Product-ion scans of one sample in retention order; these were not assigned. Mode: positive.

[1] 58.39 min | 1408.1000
strong (>30%): 364.4081 365.4234 703.0026 703.7847 704.7191 705.8254 706.8607 927.1884 928.0483 929.2754 1201.5739
medium (5-30%): 562.7992 563.7632 925.9683

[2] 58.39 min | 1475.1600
strong (>30%): 629.8955 630.8726 631.7780 771.9365 772.9070
medium (5-30%): 632.8898 703.0695 703.8965 704.8618 770.8125 773.8818 995.1948 996.1791 1466.1396

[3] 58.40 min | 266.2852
strong (>30%): 69.0882 121.1613 135.1270 151.1749 169.1734 181.1062
medium (5-30%): 125.1365 136.0838 153.1816 249.2054

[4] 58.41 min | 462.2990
strong (>30%): 419.3879
medium (5-30%): 445.3133

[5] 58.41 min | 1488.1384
strong (>30%): 744.8389
medium (5-30%): 603.8752 718.8371 742.8532 758.9890 770.9415 784.8993 786.9043 927.9835 1396.0967
weak (<5%): 1421.0205 1429.4958 1470.5449

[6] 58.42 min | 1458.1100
strong (>30%): 591.8730 615.8685 703.9438 705.8185 752.9474 753.9011 754.8153 755.8240 756.7921 953.2628 954.2273 1175.1433 1373.0928 1397.2983

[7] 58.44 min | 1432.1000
strong (>30%): 390.4818 702.8633 703.8037 704.7429 728.8664 729.7572 730.8893 952.1501 953.2065
medium (5-30%): 364.4053 391.4792 587.8523 588.8573 951.1488

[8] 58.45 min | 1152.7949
strong (>30%): 648.9564 666.8416
medium (5-30%): 278.2675 355.1947 498.6858 667.8361 730.0741 829.0857 973.1160 991.2241 1107.3772 1109.3861 1135.1936 1138.3696

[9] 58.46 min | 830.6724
strong (>30%): 689.8619
medium (5-30%): 184.1351 645.7631 812.8685

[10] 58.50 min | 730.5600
strong (>30%): 339.2893 340.2928 341.2953
medium (5-30%): 184.0731 390.2771 391.2799 392.2832

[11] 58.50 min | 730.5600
strong (>30%): 390.4398 391.4187
medium (5-30%): 341.4097 392.4199 711.7502 712.8040

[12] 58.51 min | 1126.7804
strong (>30%): 498.6857 641.0441 803.0507 965.1213
medium (5-30%): 420.6927 444.7667 485.7703 539.4170 542.4629 598.0394 823.5344 857.9091 1041.5614 1077.5172

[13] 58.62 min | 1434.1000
strong (>30%): 563.8775 564.7098 565.8550 588.7788 703.8879 704.8243 705.8524 706.8478 728.8601 729.8041 730.8634 731.8657 954.2186 955.1964

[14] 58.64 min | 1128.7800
strong (>30%): 268.1060 525.4515 542.4558 642.9015 717.4500 804.9926 829.1427 870.8452 910.1252 929.1201 967.2063 1091.7831 1111.3199
medium (5-30%): 603.8472

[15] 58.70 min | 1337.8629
strong (>30%): 771.0471 772.9447 1321.7542
medium (5-30%): 690.3331 892.0699 918.0654 1031.5696 1052.6606 1105.1364 1135.3649 1203.3650 1250.8147 1277.7253 1278.7354

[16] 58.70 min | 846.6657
strong (>30%): 104.1070 184.0731
medium (5-30%): 661.6030 846.6542
weak (<5%): 283.2620

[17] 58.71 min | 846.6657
strong (>30%): 661.8947 788.8719
medium (5-30%): 659.9777 661.0253 829.1079

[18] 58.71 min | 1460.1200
strong (>30%): 390.3613 391.3763 728.8146 729.8231 730.8136 731.7952
medium (5-30%): 392.4769 588.9036 591.7007 617.8598 732.7302 979.2428 980.0956 981.0707

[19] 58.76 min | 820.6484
strong (>30%): 184.0732 255.2316 283.2631 311.2944
medium (5-30%): 104.1070 820.6368

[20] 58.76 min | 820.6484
strong (>30%): 184.1125 255.3132 283.3513 311.3889 635.8799 679.7526 802.8365
medium (5-30%): 312.0167 633.6754 634.8162 761.8348 762.9270 803.8193
weak (<5%): 777.8130

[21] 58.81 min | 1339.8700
strong (>30%): 772.8973 773.9102 788.8558 1322.3534
medium (5-30%): 552.8719 996.0333 1134.0753 1209.7854 1222.6531 1276.1227 1288.2507 1320.3303 1324.1694 1333.9463

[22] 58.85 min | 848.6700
strong (>30%): 184.1160 663.7941 789.8199 790.8632 830.9534
medium (5-30%): 185.0862 262.2195 661.8940 662.8077 665.7805 707.8522 788.8087 791.8516 831.9481

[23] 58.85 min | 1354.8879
strong (>30%): 184.0729
medium (5-30%): 110.9815 133.8683 334.9688 340.8123 743.4309 808.8884 902.3130 904.3212 1065.7358 1159.7755 1266.3177 1269.7847 1298.4460

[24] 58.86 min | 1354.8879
strong (>30%): 788.8160 789.7791
medium (5-30%): 566.8505 567.9369 746.9419 790.6990

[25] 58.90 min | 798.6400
strong (>30%): 184.1813 657.8060
medium (5-30%): 655.7904 656.8827

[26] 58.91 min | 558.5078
strong (>30%): 523.7177 541.5862
medium (5-30%): 441.7681 540.3351
weak (<5%): 286.1450 524.8013

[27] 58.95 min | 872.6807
strong (>30%): 687.8582 814.8647
medium (5-30%): 184.1597 510.8777 685.8829 686.9644 812.9508 813.9219 854.8877
weak (<5%): 262.2805 688.7720 855.9832

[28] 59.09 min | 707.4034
strong (>30%): 184.1094 322.1064 565.7363 690.4329
medium (5-30%): 352.0902 367.3875 563.7804 564.7106 566.7028 587.8301 609.7363 688.8361
weak (<5%): 184.9912 467.4091

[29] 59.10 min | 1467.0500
strong (>30%): 390.4441 575.6765 676.8158 680.9280 728.8855 740.9011 748.0010 788.9069 814.9886 951.1188 989.4347 1322.3538 1359.4062 1408.6638

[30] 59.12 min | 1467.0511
strong (>30%): 417.0778 594.6796 603.8125 631.0138 720.8117 746.8181 788.9342 905.0470 1299.1881 1338.9275 1359.0719 1393.7596
medium (5-30%): 812.9929 1449.3362

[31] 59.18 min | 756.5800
strong (>30%): 184.0731 365.3042 366.3078 367.3110
medium (5-30%): 390.2756 391.2790 392.2823

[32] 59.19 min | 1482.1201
strong (>30%): 390.4186 728.7484 754.8109
medium (5-30%): 365.4398 587.7351 613.8243 753.8694 977.0486
weak (<5%): 736.9297 1003.0322

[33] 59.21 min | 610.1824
strong (>30%): 355.0696
medium (5-30%): 149.0448 167.0553 221.0842 239.0947 281.0509 285.0094 299.0615 400.9845 415.0362 418.9950
weak (<5%): 344.9763

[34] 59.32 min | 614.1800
strong (>30%): 357.2813 358.2664 359.2706
medium (5-30%): 223.1898 355.3426 356.2685 373.3023 581.3203 595.9461 597.1957

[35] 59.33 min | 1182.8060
strong (>30%): 696.9543 813.8073 858.9744 1020.9285 1142.6547
medium (5-30%): 359.3521 540.5435 598.0363 678.9467 840.9330 895.0359 996.9979 1158.4203 1165.3132

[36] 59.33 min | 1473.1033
strong (>30%): 605.7429 728.7858 746.7149
medium (5-30%): 629.7604 630.7434 631.8101 770.8407 771.8771 969.2471
weak (<5%): 390.4802 995.2213 997.1632

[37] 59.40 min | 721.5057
strong (>30%): 184.1441
medium (5-30%): 185.0511 580.8782 581.8085 663.6633 676.8094 705.7321
weak (<5%): 704.8699

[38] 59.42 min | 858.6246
strong (>30%): 196.2404 673.8687
medium (5-30%): 195.1922 196.8452 246.2681

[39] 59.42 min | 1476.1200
strong (>30%): 605.7472 606.7653 607.8034 729.8373 746.7708 747.8120 748.8032
medium (5-30%): 365.4345 393.4622 589.8361 728.9056 730.8777 970.1189 999.2090

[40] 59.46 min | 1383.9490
strong (>30%): 405.3060 817.9539 854.2106 1024.1367 1098.5193 1186.3640 1218.7528 1219.8625 1245.1263 1301.8844 1326.8949 1334.8212 1352.9226 1355.0851

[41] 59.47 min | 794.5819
strong (>30%): 184.0730
medium (5-30%): 120.9659 146.9820 164.0074 185.0732 254.9025 429.1101 551.3079 611.5380 629.5239 631.5605 653.5410 735.5291 751.5438

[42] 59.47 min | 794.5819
strong (>30%): 653.7846 735.7849 751.8474
medium (5-30%): 184.0874 609.8976 611.6705 663.6697 664.7644 750.8616 776.9761
weak (<5%): 528.7275

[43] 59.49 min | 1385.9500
strong (>30%): 570.4149 600.1987 1004.3868 1070.8204 1074.2490 1107.8828 1171.8195 1243.3850 1268.4196 1269.3444 1316.7556 1331.6464 1338.5685 1341.1868

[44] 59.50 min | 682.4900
strong (>30%): 663.8998 664.9265 665.8071
medium (5-30%): 126.1499 211.9999 254.0469 347.3915 386.9854 478.7684 584.8074 615.9409 626.5536 649.1324 652.1246

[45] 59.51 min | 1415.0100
strong (>30%): 629.2216 1149.2418 1158.6666 1163.3109 1244.9591 1279.5320 1299.6129 1340.9233 1355.8893 1364.9349 1392.4114 1396.7401 1398.1342 1408.5149

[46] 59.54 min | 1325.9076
strong (>30%): 607.5588 663.6571
medium (5-30%): 439.3933 495.5183 551.5045

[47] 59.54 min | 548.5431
strong (>30%): 530.7105
medium (5-30%): 518.7092 531.4729

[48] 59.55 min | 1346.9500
strong (>30%): 657.8638 731.9090 952.1663 977.2498 1088.9082 1146.9951 1159.0670 1187.8960 1238.0240 1244.4451 1309.9493 1320.4110 1325.5679 1344.3760

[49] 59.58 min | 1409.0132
strong (>30%): 716.6908 814.1221 947.4269 1119.5089 1211.2666 1223.7406 1293.3933 1305.0706 1326.0222 1335.8909 1340.7810 1350.2405 1362.6577 1393.9163

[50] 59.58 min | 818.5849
strong (>30%): 633.8414 663.7572
medium (5-30%): 184.2145 185.1157 634.6157
weak (<5%): 759.9098 775.8071

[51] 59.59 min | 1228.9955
strong (>30%): 310.0058 419.4984 454.1033 488.5168 620.6602 641.4501 883.2178 904.7483 983.8828 1030.0695 1070.8820 1101.7273 1148.9872 1221.7437

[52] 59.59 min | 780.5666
strong (>30%): 391.4150 639.7215
medium (5-30%): 389.3190 390.3759 392.4698 394.3931 418.6602 419.5119 420.4941 640.3708 663.7285 722.8384 762.8323
weak (<5%): 388.3812

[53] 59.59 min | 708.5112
strong (>30%): 496.2671 552.3309 608.3937
medium (5-30%): 439.1917 495.2639 551.3265 607.3895 664.4564
weak (<5%): 327.0683

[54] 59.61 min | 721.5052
strong (>30%): 467.6552 579.7997 580.9521 664.6329
medium (5-30%): 142.0343 187.1245 244.1150 318.0804 366.3740 409.8454 523.6235 597.6870 679.7396 707.5629

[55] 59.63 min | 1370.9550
strong (>30%): 369.3472 385.7910 686.1981 747.1731 756.4312 911.3894 1034.3057 1056.2078 1249.0936 1306.8872 1328.0447 1341.0024 1342.5027 1368.1692

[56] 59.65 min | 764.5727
strong (>30%): 184.2171 584.7526 663.7256 665.7539
medium (5-30%): 185.1696 586.8594 602.8273 664.8737
weak (<5%): 579.8192 587.4607

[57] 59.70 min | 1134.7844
strong (>30%): 592.3128 630.9310 648.8049 787.5779 794.7379 852.2334 972.1519 973.2194 1047.0186 1049.3368 1089.5416 1117.2428 1118.1182 1119.2579

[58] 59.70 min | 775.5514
strong (>30%): 184.0731
medium (5-30%): 185.0767 186.0784 495.2459 607.3763 634.5799
weak (<5%): 496.2433

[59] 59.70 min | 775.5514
strong (>30%): 634.7936
medium (5-30%): 184.1792 185.1792 632.8901 633.8240

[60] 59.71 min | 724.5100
strong (>30%): 663.7522 664.8391 665.7251 681.7181
medium (5-30%): 361.4110 368.0381 551.6933 607.5032 609.4540 626.7688 667.9510 679.8778 706.7789 708.0251

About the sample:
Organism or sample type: Homo sapiens
Acquired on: LTQ Orbitrap Velos
Treatment: icMERS-CoV infection
Method: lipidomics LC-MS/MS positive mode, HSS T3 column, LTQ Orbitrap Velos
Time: 0 h
Material: primary human airway epithelial cells
Data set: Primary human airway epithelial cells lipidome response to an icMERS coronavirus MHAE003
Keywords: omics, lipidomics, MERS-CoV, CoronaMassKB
